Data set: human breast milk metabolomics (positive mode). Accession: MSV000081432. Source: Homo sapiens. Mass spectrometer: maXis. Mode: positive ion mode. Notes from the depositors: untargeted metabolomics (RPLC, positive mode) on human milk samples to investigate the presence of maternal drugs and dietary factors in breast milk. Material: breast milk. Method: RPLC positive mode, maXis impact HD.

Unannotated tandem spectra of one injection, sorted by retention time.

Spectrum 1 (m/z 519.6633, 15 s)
#1 126.056=189
#2 138.055=999
#3 144.066=126
#4 158.997=267
#5 168.066=290
#6 170.999=109
#7 177.008=102
#8 185.016=96
#9 186.076=228
#10 189.008=117
#11 200.044=89
#12 204.087=298
#13 219.018=129
#14 237.031=86
#15 261.029=363
#16 279.040=926
#17 280.042=153
#18 321.049=261

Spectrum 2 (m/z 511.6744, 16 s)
#1 126.055=256
#2 138.056=874
#3 143.018=296
#4 168.067=195
#5 169.034=169
#6 173.030=157
#7 185.031=150
#8 186.078=195
#9 203.040=165
#10 204.088=341
#11 245.053=419
#12 263.061=343
#13 264.060=141
#14 305.072=170
#15 347.011=149
#16 365.106=999
#17 366.108=166
#18 391.118=171

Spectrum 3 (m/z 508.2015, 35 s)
#1 86.029=26
#2 103.052=45
#3 104.059=27
#4 107.049=31
#5 120.082=999
#6 121.084=102
#7 131.050=74
#8 145.051=33
#9 149.061=91
#10 163.058=50
#11 166.087=739
#12 167.091=131
#13 201.988=31
#14 203.029=26
#15 231.941=27
#16 279.043=40
#17 321.049=47
#18 365.102=91

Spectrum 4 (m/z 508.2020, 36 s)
#1 97.028=47
#2 99.044=45
#3 120.082=901
#4 121.085=164
#5 131.048=90
#6 145.049=134
#7 149.060=97
#8 151.113=52
#9 166.086=999
#10 167.092=101
#11 168.086=48
#12 219.023=75
#13 261.033=51
#14 279.040=47
#15 295.024=45
#16 306.966=47
#17 365.105=118
#18 435.057=62

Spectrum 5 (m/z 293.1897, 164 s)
#1 99.047=132
#2 100.969=136
#3 101.023=108
#4 102.027=110
#5 102.091=994
#6 123.118=362
#7 128.109=112
#8 145.050=567
#9 146.055=145
#10 153.958=108
#11 156.994=116
#12 202.107=999
#13 203.111=226
#14 204.118=118
#15 231.977=108
#16 248.978=107
#17 258.956=125
#18 259.971=119

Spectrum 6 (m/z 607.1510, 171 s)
#1 125.075=68
#2 142.948=62
#3 146.078=69
#4 226.026=140
#5 244.898=67
#6 284.987=70
#7 301.074=999
#8 302.075=146
#9 303.072=113
#10 319.077=61
#11 329.065=97
#12 387.925=75
#13 419.927=69
#14 432.865=68
#15 457.091=60
#16 458.282=66
#17 527.088=68
#18 537.651=71

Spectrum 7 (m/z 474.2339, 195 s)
#1 99.043=324
#2 115.039=278
#3 123.117=315
#4 144.066=147
#5 156.077=196
#6 158.082=145
#7 159.061=259
#8 203.058=347
#9 216.124=494
#10 241.111=145
#11 242.137=162
#12 260.113=999
#13 261.119=265
#14 286.134=160
#15 296.904=160
#16 346.948=153
#17 367.402=153
#18 474.236=192

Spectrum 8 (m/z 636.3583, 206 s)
#1 110.072=999
#2 183.151=712
#3 205.118=422
#4 208.109=367
#5 209.091=268
#6 211.145=310
#7 252.110=453
#8 294.181=510
#9 322.178=409
#10 363.206=354
#11 379.173=276
#12 392.233=264
#13 393.211=293
#14 420.227=824
#15 420.733=306
#16 448.231=297
#17 468.760=420
#18 588.348=264

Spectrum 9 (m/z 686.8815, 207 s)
#1 119.082=999
#2 120.085=172
#3 178.052=170
#4 183.151=543
#5 195.079=520
#6 205.120=153
#7 211.144=152
#8 212.106=222
#9 213.091=155
#10 230.113=902
#11 252.111=253
#12 282.178=264
#13 308.181=154
#14 334.185=148
#15 365.207=189
#16 413.732=168
#17 448.230=231
#18 520.279=149

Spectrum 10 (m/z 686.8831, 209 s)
#1 110.070=235
#2 119.082=999
#3 168.069=264
#4 183.149=345
#5 195.079=370
#6 202.123=233
#7 206.120=204
#8 211.145=480
#9 212.104=237
#10 230.114=954
#11 231.118=275
#12 252.109=462
#13 282.181=443
#14 325.183=200
#15 365.202=260
#16 448.234=238
#17 519.272=289
#18 658.352=200

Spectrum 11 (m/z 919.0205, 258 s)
#1 118.086=650
#2 136.075=637
#3 172.109=616
#4 183.148=568
#5 197.128=622
#6 211.147=588
#7 212.103=554
#8 239.134=581
#9 280.167=999
#10 282.182=657
#11 313.190=609
#12 456.772=794
#13 522.323=903
#14 545.282=547
#15 577.311=643
#16 729.405=643
#17 766.823=588
#18 863.474=513

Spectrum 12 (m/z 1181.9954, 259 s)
#1 86.098=293
#2 169.135=272
#3 183.152=195
#4 185.131=999
#5 253.189=255
#6 298.214=765
#7 299.213=203
#8 314.165=233
#9 411.298=289
#10 426.231=307
#11 572.326=241
#12 666.353=231
#13 765.424=207
#14 784.941=255
#15 862.479=227
#16 866.983=322
#17 1143.648=362
#18 1144.656=288

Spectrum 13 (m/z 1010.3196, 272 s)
#1 136.076=354
#2 159.113=324
#3 169.134=752
#4 197.129=579
#5 211.145=396
#6 230.113=659
#7 280.167=312
#8 298.177=320
#9 313.185=347
#10 325.187=577
#11 396.225=999
#12 413.737=327
#13 426.236=342
#14 485.234=272
#15 509.307=302
#16 572.330=384
#17 622.393=421
#18 862.475=398

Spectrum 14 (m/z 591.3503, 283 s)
#1 105.069=29
#2 117.070=26
#3 141.066=12
#4 155.087=24
#5 178.073=14
#6 179.085=16
#7 191.087=37
#8 192.087=16
#9 205.104=23
#10 218.106=12
#11 233.133=228
#12 234.135=54
#13 278.192=999
#14 279.194=295
#15 280.198=23

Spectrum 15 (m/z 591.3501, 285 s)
#1 91.056=25
#2 105.069=51
#3 117.072=86
#4 118.074=26
#5 155.085=39
#6 191.085=74
#7 205.101=47
#8 210.099=26
#9 233.131=199
#10 233.254=27
#11 234.138=52
#12 240.800=26
#13 278.191=999
#14 279.195=220
#15 280.201=39
#16 410.852=27
#17 420.889=24
#18 450.966=24

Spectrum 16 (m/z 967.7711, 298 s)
#1 129.068=202
#2 157.062=306
#3 169.136=262
#4 183.149=748
#5 204.086=230
#6 211.145=560
#7 226.120=999
#8 243.145=254
#9 294.187=205
#10 354.180=371
#11 371.141=209
#12 436.252=251
#13 453.249=207
#14 483.287=207
#15 507.230=200
#16 572.342=225
#17 729.398=277
#18 905.487=212

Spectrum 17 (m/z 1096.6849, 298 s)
#1 101.076=249
#2 115.085=300
#3 129.100=371
#4 159.091=524
#5 183.149=508
#6 198.123=425
#7 200.139=239
#8 204.088=363
#9 226.119=999
#10 227.120=277
#11 260.107=359
#12 280.162=257
#13 392.204=252
#14 440.253=254
#15 452.230=252
#16 699.379=267
#17 762.414=236
#18 905.503=270

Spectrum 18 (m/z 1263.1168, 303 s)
#1 101.073=319
#2 129.065=288
#3 155.116=311
#4 169.135=270
#5 183.149=385
#6 212.145=295
#7 226.120=999
#8 226.152=411
#9 227.124=288
#10 228.134=339
#11 245.130=290
#12 268.165=344
#13 327.167=344
#14 436.259=380
#15 437.268=303
#16 478.269=354
#17 507.225=272
#18 687.873=282

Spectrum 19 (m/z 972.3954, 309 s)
#1 101.070=498
#2 155.121=304
#3 183.151=530
#4 197.128=383
#5 198.125=406
#6 203.121=812
#7 205.119=281
#8 211.148=427
#9 226.118=999
#10 233.130=341
#11 245.132=293
#12 257.123=308
#13 327.169=408
#14 354.178=358
#15 388.159=266
#16 525.337=256
#17 598.296=289
#18 624.365=287

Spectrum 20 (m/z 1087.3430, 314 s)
#1 101.072=330
#2 157.096=265
#3 183.150=594
#4 185.093=436
#5 198.125=302
#6 205.116=261
#7 211.143=280
#8 226.120=999
#9 268.132=385
#10 286.139=436
#11 323.176=377
#12 354.180=515
#13 382.215=290
#14 397.231=284
#15 399.224=347
#16 464.225=312
#17 470.234=310
#18 994.061=251

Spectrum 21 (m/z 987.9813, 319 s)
#1 110.071=428
#2 129.103=317
#3 159.092=226
#4 183.148=336
#5 211.139=259
#6 215.142=290
#7 226.117=999
#8 243.142=247
#9 323.170=396
#10 324.227=257
#11 421.286=233
#12 444.234=250
#13 451.282=264
#14 509.291=235
#15 578.250=247
#16 604.349=238
#17 624.375=336
#18 641.377=259

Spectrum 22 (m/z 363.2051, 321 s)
#1 95.089=57
#2 115.156=64
#3 129.061=62
#4 154.173=60
#5 165.020=67
#6 183.070=319
#7 201.080=384
#8 202.085=90
#9 205.124=66
#10 209.875=68
#11 219.091=607
#12 229.107=61
#13 237.102=999
#14 238.106=156
#15 241.074=63
#16 255.111=234
#17 291.114=58
#18 363.205=98

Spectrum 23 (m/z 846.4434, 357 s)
#1 111.044=37
#2 119.086=999
#3 120.088=123
#4 129.055=89
#5 133.067=35
#6 135.081=444
#7 136.082=72
#8 147.066=78
#9 281.140=268
#10 282.142=41
#11 295.123=38
#12 300.111=31
#13 415.212=650
#14 416.211=202
#15 417.217=36
#16 432.236=53
#17 437.194=689
#18 438.197=45

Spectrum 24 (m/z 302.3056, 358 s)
#1 88.076=91
#2 99.081=80
#3 102.091=139
#4 116.143=107
#5 127.026=85
#6 128.957=83
#7 131.008=81
#8 133.098=77
#9 149.013=98
#10 149.145=124
#11 165.099=91
#12 221.990=95
#13 225.000=106
#14 249.100=85
#15 258.310=85
#16 283.904=88
#17 284.294=161
#18 302.304=999

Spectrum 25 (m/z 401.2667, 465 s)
#1 103.094=86
#2 109.113=115
#3 115.968=79
#4 116.071=81
#5 172.099=66
#6 180.083=65
#7 200.144=75
#8 229.104=97
#9 231.091=67
#10 287.119=75
#11 291.946=71
#12 299.203=87
#13 302.815=76
#14 317.203=223
#15 339.250=79
#16 399.308=999
#17 399.355=125
#18 401.263=135

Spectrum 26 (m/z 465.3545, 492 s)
#1 89.064=72
#2 90.982=89
#3 95.015=54
#4 161.007=61
#5 161.128=55
#6 163.016=65
#7 166.053=69
#8 226.075=60
#9 233.104=56
#10 240.097=52
#11 269.128=56
#12 324.161=54
#13 335.147=57
#14 349.197=63
#15 353.230=140
#16 354.238=58
#17 408.446=54
#18 465.354=999

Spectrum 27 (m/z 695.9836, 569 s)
#1 82.948=418
#2 87.045=738
#3 88.052=581
#4 117.092=999
#5 174.042=424
#6 182.917=496
#7 184.893=431
#8 200.125=490
#9 203.132=418
#10 226.961=405
#11 229.147=398
#12 277.141=392
#13 291.200=477
#14 341.200=620
#15 359.208=725
#16 475.295=431
#17 649.436=470
#18 678.424=444

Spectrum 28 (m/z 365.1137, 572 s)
#1 85.034=161
#2 90.976=107
#3 115.056=127
#4 127.082=100
#5 131.006=93
#6 158.966=112
#7 165.010=95
#8 180.161=93
#9 184.080=98
#10 184.891=184
#11 184.980=91
#12 205.199=85
#13 226.971=110
#14 230.971=96
#15 240.120=88
#16 363.154=96
#17 363.412=107
#18 365.113=999

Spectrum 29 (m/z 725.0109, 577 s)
#1 87.047=999
#2 145.092=173
#3 146.088=198
#4 203.134=230
#5 204.141=206
#6 216.936=176
#7 226.069=173
#8 226.956=230
#9 233.182=318
#10 255.160=176
#11 319.217=274
#12 417.252=206
#13 457.296=206
#14 533.346=241
#15 624.498=181
#16 631.426=192
#17 704.437=176
#18 704.498=439

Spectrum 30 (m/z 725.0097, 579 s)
#1 87.047=999
#2 90.980=317
#3 115.077=381
#4 117.094=470
#5 158.970=341
#6 184.898=473
#7 203.131=461
#8 216.928=425
#9 242.289=305
#10 261.177=337
#11 319.213=305
#12 417.257=409
#13 418.266=337
#14 475.305=293
#15 526.445=321
#16 623.262=305
#17 707.471=325
#18 721.485=289

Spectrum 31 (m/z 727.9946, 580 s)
#1 175.142=162
#2 183.220=165
#3 184.082=157
#4 191.008=167
#5 216.926=169
#6 218.923=169
#7 255.160=194
#8 266.997=194
#9 300.794=165
#10 343.208=165
#11 365.118=189
#12 401.237=155
#13 417.270=182
#14 417.345=216
#15 429.131=184
#16 585.556=152
#17 704.492=174
#18 727.994=999

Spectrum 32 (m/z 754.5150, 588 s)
#1 87.045=999
#2 117.148=367
#3 145.086=513
#4 187.004=362
#5 200.123=729
#6 203.131=859
#7 204.129=383
#8 261.171=654
#9 365.111=470
#10 401.283=362
#11 417.242=578
#12 589.365=427
#13 591.366=491
#14 649.396=367
#15 650.417=459
#16 707.449=475
#17 733.490=572
#18 733.995=535

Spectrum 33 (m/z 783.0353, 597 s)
#1 87.045=999
#2 107.964=196
#3 117.093=666
#4 145.086=256
#5 155.135=199
#6 158.961=199
#7 203.129=842
#8 226.951=225
#9 261.168=470
#10 319.277=199
#11 359.204=233
#12 413.184=196
#13 475.292=225
#14 635.428=194
#15 649.410=273
#16 762.508=379
#17 779.507=302
#18 780.500=216

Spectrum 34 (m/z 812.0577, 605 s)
#1 87.046=999
#2 115.075=341
#3 145.087=252
#4 157.123=194
#5 200.121=257
#6 201.126=207
#7 203.128=585
#8 229.141=191
#9 233.173=325
#10 258.168=184
#11 261.170=236
#12 265.186=186
#13 319.214=388
#14 341.197=351
#15 459.274=241
#16 533.344=299
#17 772.587=205
#18 810.519=207

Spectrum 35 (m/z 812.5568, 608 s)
#1 87.045=645
#2 99.081=514
#3 115.078=432
#4 145.086=490
#5 159.137=417
#6 175.132=495
#7 200.121=999
#8 203.128=742
#9 261.167=412
#10 341.199=567
#11 417.247=529
#12 441.147=393
#13 591.361=470
#14 649.406=402
#15 650.419=437
#16 708.458=466
#17 748.565=437
#18 791.521=524

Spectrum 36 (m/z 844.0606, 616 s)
#1 87.046=145
#2 115.075=81
#3 118.093=125
#4 146.090=79
#5 176.881=76
#6 200.124=132
#7 203.128=201
#8 233.174=140
#9 313.993=93
#10 351.903=76
#11 359.209=84
#12 366.832=77
#13 369.957=76
#14 417.246=119
#15 594.176=77
#16 717.184=78
#17 831.096=81
#18 844.056=999

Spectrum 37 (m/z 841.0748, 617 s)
#1 87.043=999
#2 89.050=521
#3 108.090=395
#4 117.093=994
#5 145.086=697
#6 200.122=409
#7 203.129=463
#8 203.156=404
#9 258.153=356
#10 261.171=765
#11 341.202=400
#12 359.205=366
#13 417.247=784
#14 475.286=453
#15 487.324=497
#16 533.333=478
#17 766.490=361
#18 820.573=468

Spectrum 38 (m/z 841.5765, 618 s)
#1 82.035=418
#2 87.042=798
#3 145.085=999
#4 159.144=360
#5 200.122=439
#6 203.128=851
#7 204.130=349
#8 226.009=396
#9 229.251=354
#10 233.182=360
#11 319.210=513
#12 341.193=830
#13 359.204=449
#14 417.244=380
#15 457.270=423
#16 487.332=349
#17 649.406=354
#18 765.503=523

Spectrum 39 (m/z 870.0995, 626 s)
#1 87.043=837
#2 99.084=205
#3 145.086=286
#4 157.124=259
#5 175.133=247
#6 200.124=523
#7 203.128=999
#8 204.128=238
#9 226.953=223
#10 258.177=271
#11 261.166=355
#12 315.191=235
#13 319.216=394
#14 341.200=217
#15 362.931=193
#16 399.243=208
#17 407.300=208
#18 533.327=190

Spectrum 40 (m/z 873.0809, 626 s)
#1 87.044=414
#2 115.075=114
#3 145.085=122
#4 146.092=114
#5 203.128=193
#6 216.924=185
#7 226.955=198
#8 229.141=212
#9 258.163=181
#10 292.224=128
#11 359.208=153
#12 362.934=145
#13 457.306=126
#14 573.368=119
#15 649.415=126
#16 765.504=122
#17 823.559=129
#18 873.078=999

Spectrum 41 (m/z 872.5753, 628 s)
#1 87.045=261
#2 118.116=89
#3 177.118=91
#4 200.119=167
#5 203.127=212
#6 226.954=99
#7 229.147=215
#8 261.168=201
#9 319.210=182
#10 359.206=96
#11 417.263=119
#12 475.295=112
#13 533.334=164
#14 592.369=120
#15 707.452=108
#16 766.508=114
#17 849.571=110
#18 872.577=999

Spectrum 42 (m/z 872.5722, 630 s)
#1 87.044=124
#2 145.088=200
#3 203.119=188
#4 216.968=111
#5 229.145=136
#6 236.042=107
#7 261.216=106
#8 323.056=102
#9 329.205=104
#10 345.214=119
#11 360.896=106
#12 377.251=169
#13 395.248=117
#14 417.247=137
#15 468.981=109
#16 503.088=111
#17 707.453=119
#18 872.572=999

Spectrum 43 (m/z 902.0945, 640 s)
#1 87.057=145
#2 175.139=120
#3 203.127=163
#4 226.957=135
#5 243.016=118
#6 261.168=178
#7 275.091=126
#8 319.226=115
#9 341.195=195
#10 360.205=113
#11 361.211=122
#12 395.161=141
#13 417.245=195
#14 441.918=137
#15 475.283=162
#16 589.371=118
#17 591.377=162
#18 902.097=999

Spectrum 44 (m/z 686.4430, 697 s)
#1 87.044=365
#2 200.074=196
#3 203.134=305
#4 234.189=222
#5 243.945=302
#6 245.001=211
#7 284.956=202
#8 288.949=196
#9 341.193=228
#10 343.219=293
#11 360.202=202
#12 394.309=211
#13 394.732=208
#14 429.285=193
#15 449.287=196
#16 534.323=273
#17 573.372=225
#18 686.438=999

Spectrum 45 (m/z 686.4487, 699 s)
#1 87.042=589
#2 107.968=445
#3 158.964=375
#4 176.960=320
#5 203.129=510
#6 206.134=340
#7 252.898=340
#8 252.974=310
#9 287.028=335
#10 311.953=350
#11 317.929=310
#12 321.055=310
#13 352.899=365
#14 365.103=310
#15 410.977=310
#16 452.276=489
#17 591.383=550
#18 686.440=999

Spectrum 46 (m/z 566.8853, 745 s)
#1 90.977=342
#2 135.119=190
#3 148.984=202
#4 158.965=702
#5 177.014=222
#6 187.039=165
#7 215.069=150
#8 226.952=999
#9 227.032=160
#10 267.055=277
#11 269.874=165
#12 281.037=162
#13 282.277=172
#14 327.343=162
#15 341.222=170
#16 365.110=255
#17 564.384=152
#18 565.323=212

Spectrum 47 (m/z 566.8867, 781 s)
#1 80.949=106
#2 90.976=97
#3 158.964=303
#4 158.989=117
#5 162.997=224
#6 173.080=111
#7 177.004=95
#8 189.017=94
#9 191.026=95
#10 226.951=999
#11 287.125=97
#12 303.108=100
#13 324.168=101
#14 331.152=103
#15 365.107=160
#16 377.209=101
#17 403.028=187
#18 565.303=165

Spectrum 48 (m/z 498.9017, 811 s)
#1 90.977=192
#2 107.968=192
#3 133.083=187
#4 158.964=878
#5 161.019=260
#6 162.997=417
#7 172.106=190
#8 177.089=167
#9 185.009=159
#10 211.095=172
#11 219.053=185
#12 223.096=164
#13 226.951=999
#14 226.988=177
#15 365.108=387
#16 371.285=162
#17 413.145=207
#18 425.203=170

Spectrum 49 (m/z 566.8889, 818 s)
#1 90.980=280
#2 107.964=120
#3 115.071=135
#4 158.964=677
#5 178.909=125
#6 192.078=122
#7 203.063=114
#8 217.078=131
#9 226.952=999
#10 227.027=120
#11 243.979=135
#12 293.000=133
#13 294.025=174
#14 296.146=122
#15 360.218=139
#16 365.109=179
#17 483.143=158
#18 528.948=116

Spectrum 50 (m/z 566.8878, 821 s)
#1 90.976=168
#2 107.969=134
#3 148.987=126
#4 158.965=742
#5 161.017=188
#6 177.015=203
#7 226.952=999
#8 230.988=146
#9 261.071=138
#10 294.944=126
#11 296.956=190
#12 324.147=120
#13 365.099=148
#14 403.016=146
#15 467.347=140
#16 498.405=120
#17 564.508=136
#18 565.369=168
